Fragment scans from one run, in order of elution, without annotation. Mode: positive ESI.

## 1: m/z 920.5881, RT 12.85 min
{"ions": [[245.117,315],[259.133,301],[365.247,4990],[366.251,1281],[383.258,5581],[384.262,1522],[392.259,497],[397.274,1158],[398.277,304],[433.295,10000],[434.298,2937],[435.302,420],[438.264,3047],[439.268,882],[485.287,1158],[486.292,428],[488.301,2147],[489.305,668]]}

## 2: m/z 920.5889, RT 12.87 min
{"ions": [[245.117,315],[259.132,343],[365.247,4875],[366.250,1265],[383.257,5488],[384.261,1460],[392.258,498],[397.273,1268],[398.276,363],[433.294,10000],[434.297,2822],[435.301,457],[438.263,2993],[439.267,881],[485.288,750],[486.292,323],[488.300,2031],[489.305,581]]}

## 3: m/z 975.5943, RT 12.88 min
{"ions": [[232.060,359],[314.138,378],[392.259,1228],[393.262,404],[420.254,373],[438.263,10000],[439.267,2883],[440.271,358],[470.290,380],[485.286,408],[486.321,364],[488.300,6787],[489.303,1965],[490.309,464],[975.594,522]]}

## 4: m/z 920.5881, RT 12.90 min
{"ions": [[245.117,377],[259.132,306],[365.247,4890],[366.250,1252],[383.257,5586],[384.261,1423],[392.259,455],[397.274,1215],[433.294,10000],[434.297,2532],[435.301,441],[438.263,3101],[439.267,811],[485.288,616],[488.301,2048],[489.303,628]]}

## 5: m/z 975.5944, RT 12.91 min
{"ions": [[232.061,392],[314.139,327],[392.258,1332],[393.262,342],[420.253,370],[422.267,368],[438.263,10000],[439.267,2837],[440.274,417],[485.287,408],[486.319,377],[488.300,6621],[489.304,1799],[490.310,473],[504.332,509],[532.327,578],[975.594,468]]}

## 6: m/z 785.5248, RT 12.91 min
{"ions": [[184.073,617],[785.526,10000]]}

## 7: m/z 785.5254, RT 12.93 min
{"ions": [[184.073,441],[785.526,10000]]}

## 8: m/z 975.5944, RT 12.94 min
{"ions": [[191.180,318],[232.061,399],[246.076,352],[300.123,396],[314.141,305],[392.260,1290],[393.264,377],[396.290,303],[420.253,398],[422.268,456],[438.264,10000],[439.268,2888],[440.276,635],[446.326,552],[470.291,418],[485.287,760],[487.306,352],[488.301,7178],[489.304,2111],[490.310,524],[504.334,601],[514.292,349],[532.327,564],[975.595,527]]}

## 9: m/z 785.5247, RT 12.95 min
{"ions": [[184.073,545],[785.527,10000]]}

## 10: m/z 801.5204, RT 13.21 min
{"ions": [[184.073,659],[410.305,275],[411.308,363],[801.521,10000]]}

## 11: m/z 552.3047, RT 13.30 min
{"ions": [[184.073,971],[233.091,662],[320.221,1510],[321.224,421],[342.205,1371],[533.280,1981],[534.284,715],[550.310,789],[552.306,10000]]}

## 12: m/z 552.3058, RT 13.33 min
{"ions": [[184.074,814],[233.092,523],[320.223,1371],[342.204,1805],[343.208,386],[533.281,1654],[534.284,560],[550.313,374],[552.306,10000]]}

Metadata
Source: Hyrtios (sponge)
Study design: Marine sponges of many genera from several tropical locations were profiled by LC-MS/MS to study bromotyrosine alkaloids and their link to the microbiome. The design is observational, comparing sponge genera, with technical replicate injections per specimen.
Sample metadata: material: frozen sponge tissue; method: C18 reversed phase, positive ESI, Bruker ImpactII Qq-TOF; extract: dichloromethane-methanol (1:1); setting: Solomon Islands
Title: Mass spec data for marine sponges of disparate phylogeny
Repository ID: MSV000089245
